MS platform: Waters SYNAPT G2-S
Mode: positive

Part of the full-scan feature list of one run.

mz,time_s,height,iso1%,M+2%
348.286,743,9.3e2,-,-
692.498,743,9.3e2,-,-
851.557,743,8.8e2,-,-
443.220,743,8.5e2,-,-
560.367,743,7.9e2,-,-
399.345,743,7.6e2,-,-
390.122,744,8.9e3,25,-
762.590,744,3.4e3,-,-
429.259,744,2.6e3,-,-
427.244,744,1.9e3,-,-
326.304,744,1.8e3,-,-
478.328,744,1.7e3,-,-
445.233,744,1.3e3,-,-
167.987,744,4.4e2,-,-
299.257,745,3.6e3,-,-
546.403,745,1.4e3,-,-
837.679,745,8.5e2,-,-
379.254,745,7.6e2,-,-
397.834,745,6.1e2,-,-
677.363,745,5.0e2,-,-
459.306,745,4.7e2,-,-
355.281,746,5.6e3,-,-
487.359,746,4.4e3,29,-
735.521,746,2.3e3,55,-
457.349,746,1.2e3,-,-
812.612,746,1.1e3,-,-
384.826,746,8.7e2,-,-
846.542,746,7.7e2,-,-
118.035,746,7.2e2,-,-
124.964,746,4.9e2,-,-
413.316,746,4.5e2,-,-
647.468,747,3.1e3,38,-
175.097,747,8.1e2,-,-
422.383,747,8.0e2,-,-
758.563,747,7.1e2,-,-
140.118,747,5.4e2,-,-
368.425,747,4.7e2,-,-
443.333,748,8.0e3,23,-
399.307,748,7.4e3,18,-
798.539,748,4.0e3,43,-
836.633,748,7.7e2,-,-
227.945,748,4.7e2,-,-
243.231,749,3.1e3,-,-
830.565,749,2.0e3,-,-
663.457,749,1.3e3,-,-
178.122,749,1.1e3,-,-
743.553,749,5.1e2,-,-
427.302,751,7.2e3,22,-
603.443,751,4.4e3,34,-
387.310,751,1.5e3,-,-
179.129,751,1.0e3,-,-
161.090,751,9.0e2,-,-
642.516,751,5.4e2,-,-
465.285,751,5.2e2,-,-
369.207,752,8.6e3,-,-
367.194,752,4.1e3,-,-
385.172,752,3.4e3,-,-
352.221,752,3.1e3,-,-
429.196,752,2.6e3,-,-
407.212,752,2.4e3,-,-
619.439,752,2.4e3,-,-
194.140,752,9.9e2,-,-
598.488,752,6.8e2,-,-
148.087,752,4.6e2,-,-
575.412,753,4.6e3,27,-
531.275,753,2.6e3,-,-
811.666,753,2.0e3,-,-
576.334,753,1.8e3,-,-
591.387,753,8.5e2,-,-
553.256,754,3.0e3,44,-
392.281,754,9.8e2,-,-
570.458,754,6.1e2,-,-
249.157,754,5.4e2,-,-
531.387,755,8.2e3,30,-
256.264,755,4.4e3,-,-
569.229,755,2.2e3,36,-
679.419,755,2.2e3,-,-
526.430,755,1.3e3,-,-
413.268,755,1.0e3,-,-
759.636,755,4.8e2,-,-
744.587,756,1.3e3,70,-
668.619,756,1.2e3,45,-
465.380,756,8.8e2,-,-
554.462,756,6.3e2,-,-
504.343,756,5.3e2,-,-
785.571,756,4.9e2,-,-
151.035,756,4.8e2,-,-
680.348,757,7.0e3,31,-
350.654,757,6.1e3,58,-
636.297,757,3.3e3,-,-
380.172,757,3.3e3,55,-
338.130,757,2.6e3,-,-
553.172,757,1.9e3,-,-
721.256,757,1.8e3,-,-
503.335,757,8.0e2,-,-
720.589,757,6.1e2,-,-
175.109,757,4.4e2,-,-
443.334,758,9.2e3,23,-
746.305,758,3.0e3,-,-
776.363,758,7.3e2,-,-
358.304,758,5.2e2,-,-
564.404,758,5.1e2,-,-
237.222,759,7.1e3,17,-
399.308,759,6.5e3,-,-
559.418,759,3.8e3,31,-
219.211,759,3.1e3,-,-
355.282,759,2.7e3,-,-
311.256,759,2.1e3,-,-
453.319,759,1.8e3,-,-
318.228,759,1.6e3,-,-
277.201,759,1.6e3,-,-
299.196,759,1.3e3,-,-
787.667,759,1.1e3,-,-
399.769,759,1.1e3,-,-
413.323,759,8.6e2,-,-
705.514,761,8.6e2,-,-
392.781,761,7.1e2,-,-
165.077,761,4.8e2,-,-
835.663,762,1.1e3,-,-
800.544,762,7.8e2,-,-
376.284,762,7.6e2,61,-
199.181,762,4.5e2,-,-
343.195,763,4.8e3,-,-
269.226,763,4.4e3,-,-
221.154,763,2.8e3,-,-
812.634,763,2.0e3,-,-
357.803,763,1.1e3,-,-
745.584,763,1.0e3,-,-
165.113,763,8.6e2,-,-
809.649,763,6.5e2,-,-
371.316,763,5.6e2,-,-
361.167,764,1.9e3,-,-
235.169,764,1.6e3,-,-
417.202,764,9.5e2,-,-
113.964,764,6.2e2,-,-
392.341,764,5.5e2,-,-
121.101,764,5.2e2,-,-
353.265,765,4.7e3,19,-
729.590,765,2.5e3,57,-
271.263,765,1.8e3,-,-
337.235,765,1.5e3,-,-
408.276,765,7.5e2,-,-
125.108,765,5.7e2,-,-
230.142,765,5.1e2,-,-
588.531,765,4.8e2,-,-
696.652,765,4.6e2,-,-
399.259,766,3.0e3,-,-
265.253,766,1.4e3,-,-
247.242,766,7.1e2,-,-
437.288,766,5.3e2,-,-
793.564,767,9.3e2,62,-
553.382,767,8.0e2,-,-
507.362,767,5.8e2,-,-
377.290,768,9.4e2,-,-
156.042,769,8.9e2,-,-
190.109,769,7.8e2,-,-
661.485,769,6.6e2,-,-
154.134,769,5.9e2,-,-
353.235,771,6.0e3,-,-
375.227,771,5.6e3,-,-
369.210,771,2.8e3,-,-
144.982,771,9.6e2,-,-
457.275,771,5.8e2,-,-
553.884,771,5.6e2,-,-
103.956,771,5.0e2,-,-
357.301,772,2.8e3,-,-
387.182,772,1.7e3,-,-
384.324,772,1.6e3,-,-
789.618,772,1.1e3,-,-
384.274,772,7.9e2,-,-
826.567,772,7.6e2,-,-
356.795,772,6.8e2,-,-
617.460,772,6.1e2,-,-
165.077,772,5.0e2,-,-
507.179,772,4.7e2,-,-
189.164,773,3.2e3,-,-
751.572,773,2.3e3,41,-
799.544,773,2.0e3,-,-
119.086,773,1.1e3,-,-
126.103,773,1.1e3,-,-
766.573,773,9.0e2,-,-
177.120,773,7.8e2,-,-
118.066,773,7.8e2,-,-
804.550,773,7.1e2,-,-
838.687,773,6.7e2,-,-
404.314,773,6.2e2,-,-
417.205,773,5.3e2,-,-
783.569,774,5.5e3,-,-
808.583,774,5.4e3,59,-
321.227,774,4.8e3,-,-
175.148,774,4.5e3,-,-
627.435,774,4.1e3,-,-
753.587,774,4.0e3,37,-
161.133,774,3.9e3,-,-
441.297,774,3.4e3,32,-
281.247,774,3.3e3,-,-
393.199,774,2.9e3,-,-
344.243,774,2.8e3,31,-
147.117,774,2.6e3,-,-
193.159,774,2.4e3,-,-
